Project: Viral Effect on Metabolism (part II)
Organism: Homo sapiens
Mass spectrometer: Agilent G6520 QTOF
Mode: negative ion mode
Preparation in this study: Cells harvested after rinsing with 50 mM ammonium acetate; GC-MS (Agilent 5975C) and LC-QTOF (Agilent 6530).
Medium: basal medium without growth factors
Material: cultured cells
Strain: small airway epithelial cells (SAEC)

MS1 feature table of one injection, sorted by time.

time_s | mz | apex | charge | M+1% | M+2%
543 | 474.108 | 1.5e3 | - | - | -
543 | 202.052 | 1.3e3 | - | - | -
543 | 318.045 | 1.3e3 | - | - | -
544 | 131.078 | 2.6e3 | - | - | -
544 | 411.049 | 2.2e3 | - | - | -
544 | 527.136 | 1.2e3 | - | - | -
545 | 112.985 | 1.1e3 | - | - | -
546 | 992.082 | 1.1e3 | - | - | -
546 | 457.147 | 1.1e3 | - | - | -
547 | 313.021 | 2.2e3 | - | - | -
547 | 518.183 | 1.4e3 | - | - | -
547 | 732.183 | 1.3e3 | - | - | -
547 | 426.942 | 1.2e3 | - | - | -
547 | 277.050 | 1.1e3 | - | - | -
548 | 674.220 | 2.8e3 | - | - | -
548 | 629.061 | 2.7e3 | - | - | -
548 | 833.182 | 1.7e3 | 1 | 39 | -
549 | 269.248 | 1.3e3 | - | - | -
550 | 192.034 | 1.2e3 | - | - | -
550 | 775.225 | 1.2e3 | - | - | -
551 | 571.102 | 3.4e3 | - | - | -
551 | 286.102 | 1.7e3 | - | - | -
552 | 364.116 | 1.8e3 | - | - | -
553 | 631.058 | 2.3e3 | 1 | 32 | -
553 | 573.100 | 1.8e3 | - | - | -
553 | 236.066 | 1.6e3 | - | - | -
553 | 637.068 | 1.1e3 | - | - | -
554 | 223.020 | 1.1e3 | - | - | -
554 | 675.226 | 1.1e3 | 1 | 63 | -
555 | 472.246 | 1.1e3 | - | - | -
556 | 831.184 | 2.6e3 | - | - | -
556 | 321.091 | 2.4e3 | - | - | -
556 | 415.146 | 1.8e3 | - | - | -
556 | 250.040 | 1.5e3 | - | - | -
556 | 419.081 | 1.1e3 | - | - | -
558 | 235.075 | 2.3e3 | - | - | -
559 | 276.050 | 1.5e3 | - | - | -
559 | 502.245 | 1.1e3 | - | - | -
562 | 318.043 | 1.8e3 | - | - | -
562 | 471.928 | 1.3e3 | - | - | -
562 | 780.028 | 1.2e3 | - | - | -
563 | 469.928 | 1.1e3 | - | - | -
564 | 211.070 | 1.8e3 | - | - | -
566 | 687.020 | 1.5e3 | - | - | -
566 | 487.276 | 1.4e3 | - | - | -
566 | 114.020 | 1.3e3 | - | - | -
566 | 661.361 | 1.1e3 | - | - | -
566 | 219.105 | 1.1e3 | - | - | -
567 | 457.153 | 1.6e3 | - | - | -
568 | 957.970 | 3.4e3 | 1 | 25 | -
568 | 189.006 | 1.2e3 | - | - | -
568 | 474.119 | 1.2e3 | - | - | -
568 | 316.066 | 1.2e3 | - | - | -
568 | 949.099 | 1.2e3 | - | - | -
569 | 322.071 | 1.3e3 | - | - | -
569 | 706.993 | 1.2e3 | - | - | -
571 | 689.017 | 1.9e3 | - | - | -
571 | 113.035 | 1.6e3 | - | - | -
572 | 413.966 | 1.9e3 | - | - | -
572 | 241.092 | 1.6e3 | - | - | -
572 | 330.979 | 1.3e3 | - | - | -
572 | 119.136 | 1.2e3 | - | - | -
573 | 526.883 | 2.4e3 | - | - | -
573 | 605.999 | 1.1e3 | - | - | -
574 | 426.939 | 1.5e3 | - | - | -
574 | 388.822 | 1.2e3 | - | - | -
575 | 846.920 | 2.4e3 | - | - | -
575 | 848.917 | 1.9e3 | - | - | -
575 | 231.062 | 1.9e3 | - | - | -
575 | 731.237 | 1.5e3 | - | - | -
575 | 518.184 | 1.3e3 | - | - | -
575 | 316.061 | 1.2e3 | - | - | -
576 | 529.117 | 1.7e3 | - | - | -
576 | 181.002 | 1.7e3 | - | - | -
577 | 989.086 | 3.1e3 | - | - | -
577 | 209.077 | 2.9e3 | - | - | -
577 | 729.240 | 2.5e3 | - | - | -
577 | 411.969 | 2.0e3 | - | - | -
578 | 527.125 | 2.4e3 | - | - | -
578 | 268.800 | 2.3e3 | - | - | -
578 | 1166.957 | 1.4e3 | - | - | -
578 | 329.091 | 1.2e3 | - | - | -
578 | 1050.048 | 1.2e3 | - | - | -
578 | 734.002 | 1.1e3 | - | - | -
579 | 672.048 | 3.0e3 | - | - | -
579 | 470.252 | 1.7e3 | - | - | -
579 | 931.362 | 1.6e3 | - | - | -
579 | 428.938 | 1.5e3 | - | - | -
579 | 588.836 | 1.5e3 | - | - | -
579 | 416.961 | 1.1e3 | - | - | -
579 | 135.971 | 1.1e3 | - | - | -
580 | 674.046 | 3.3e3 | - | - | -
580 | 530.879 | 2.8e3 | - | - | -
580 | 447.181 | 1.7e3 | - | - | -
580 | 906.875 | 1.4e3 | - | - | -
580 | 587.073 | 1.3e3 | - | - | -
580 | 413.098 | 1.1e3 | - | - | -
581 | 356.007 | 3.2e3 | - | - | -
581 | 786.963 | 2.4e3 | 1 | 34 | -
581 | 650.302 | 1.7e3 | - | - | -
581 | 532.877 | 1.1e3 | - | - | -
581 | 646.793 | 1.1e3 | - | - | -
582 | 819.206 | 2.7e3 | - | - | -
582 | 1195.204 | 1.9e3 | - | - | -
582 | 1107.001 | 1.8e3 | - | - | -
582 | 1047.045 | 1.6e3 | - | - | -
582 | 225.080 | 1.4e3 | - | - | -
582 | 309.083 | 1.2e3 | - | - | -
582 | 990.090 | 1.2e3 | - | - | -
583 | 934.127 | 2.5e3 | - | - | -
583 | 586.839 | 1.9e3 | - | - | -
583 | 734.997 | 1.7e3 | - | - | -
583 | 787.198 | 1.6e3 | - | - | -
583 | 1108.999 | 1.5e3 | - | - | -
583 | 850.914 | 1.3e3 | - | - | -
583 | 585.075 | 1.2e3 | - | - | -
583 | 904.879 | 1.2e3 | - | - | -
583 | 1164.959 | 1.1e3 | - | - | -
584 | 935.122 | 3.5e3 | 1 | 34 | 28
584 | 474.919 | 1.9e3 | - | - | -
584 | 370.979 | 1.7e3 | - | - | -
584 | 891.141 | 1.7e3 | - | - | -
584 | 146.049 | 1.7e3 | - | - | -
584 | 789.195 | 1.2e3 | - | - | -
584 | 947.102 | 1.1e3 | - | - | -
585 | 790.958 | 3.0e3 | - | - | -
585 | 1051.040 | 2.3e3 | - | - | -
585 | 457.148 | 1.3e3 | - | - | -
586 | 129.089 | 1.5e3 | - | - | -
586 | 618.085 | 1.5e3 | - | - | -
586 | 188.043 | 1.3e3 | - | - | -
586 | 746.976 | 1.3e3 | - | - | -
586 | 269.246 | 1.1e3 | - | - | -
587 | 559.124 | 2.9e3 | - | - | -
587 | 118.970 | 2.4e3 | - | - | -
587 | 792.956 | 1.3e3 | - | - | -
587 | 1091.266 | 1.1e3 | - | - | -
588 | 993.081 | 2.9e3 | 1 | 44 | -
588 | 186.043 | 2.4e3 | - | - | -
588 | 732.005 | 2.0e3 | - | - | -
588 | 992.086 | 1.8e3 | - | - | -
588 | 322.076 | 1.5e3 | - | - | -
588 | 492.904 | 1.4e3 | - | - | -
588 | 1192.212 | 1.2e3 | - | - | -
588 | 789.964 | 1.1e3 | - | - | -
589 | 1049.042 | 2.5e3 | - | - | -
589 | 1194.207 | 1.6e3 | - | - | -
590 | 146.982 | 2.2e3 | - | - | -
591 | 407.064 | 1.6e3 | - | - | -
591 | 233.001 | 1.2e3 | - | - | -
591 | 491.143 | 1.1e3 | - | - | -
592 | 501.170 | 2.8e3 | - | - | -
592 | 185.994 | 2.6e3 | - | - | -
592 | 434.945 | 2.1e3 | - | - | -
592 | 435.003 | 1.5e3 | - | - | -
592 | 889.142 | 1.4e3 | - | - | -
592 | 1010.030 | 1.4e3 | - | - | -
593 | 1191.208 | 2.7e3 | - | - | -
593 | 432.947 | 1.9e3 | - | - | -
594 | 152.938 | 1.8e3 | - | - | -
594 | 446.075 | 1.5e3 | - | - | -
594 | 833.182 | 1.5e3 | - | - | -
595 | 695.026 | 1.6e3 | - | - | -
595 | 693.028 | 1.5e3 | - | - | -
596 | 379.048 | 2.7e3 | - | - | -
596 | 458.976 | 1.7e3 | - | - | -
596 | 241.090 | 1.6e3 | - | - | -
596 | 460.971 | 1.1e3 | - | - | -
597 | 635.069 | 3.2e3 | 1 | 23 | -
597 | 399.032 | 2.8e3 | - | - | -
597 | 909.382 | 1.9e3 | 1 | 51 | -
597 | 897.158 | 1.5e3 | - | - | -
597 | 719.056 | 1.4e3 | - | - | -
598 | 459.053 | 2.2e3 | - | - | -
598 | 401.022 | 2.1e3 | - | - | -
598 | 895.151 | 1.8e3 | - | - | -
598 | 225.081 | 1.6e3 | - | - | -
598 | 706.149 | 1.5e3 | - | - | -
599 | 371.084 | 2.3e3 | - | - | -
599 | 89.024 | 2.1e3 | - | - | -
599 | 201.034 | 1.2e3 | - | - | -
599 | 659.112 | 1.1e3 | - | - | -
600 | 921.180 | 2.5e3 | 1 | 36 | 60
600 | 422.995 | 2.3e3 | - | - | -
600 | 663.085 | 2.0e3 | - | - | -
600 | 483.017 | 1.5e3 | - | - | -
600 | 609.182 | 1.4e3 | - | - | -
600 | 431.110 | 1.2e3 | - | - | -
601 | 1099.289 | 1.3e3 | - | - | -
601 | 609.188 | 1.2e3 | - | - | -
601 | 481.034 | 1.1e3 | - | - | -
602 | 581.166 | 2.1e3 | - | - | -
602 | 683.076 | 2.0e3 | - | - | -
602 | 1097.271 | 1.9e3 | 1 | 52 | -
602 | 195.083 | 1.7e3 | - | - | -
602 | 455.166 | 1.6e3 | - | - | -
602 | 1181.256 | 1.3e3 | - | - | -
602 | 1169.460 | 1.3e3 | - | - | -
602 | 405.138 | 1.1e3 | - | - | -
603 | 263.012 | 1.2e3 | - | - | -
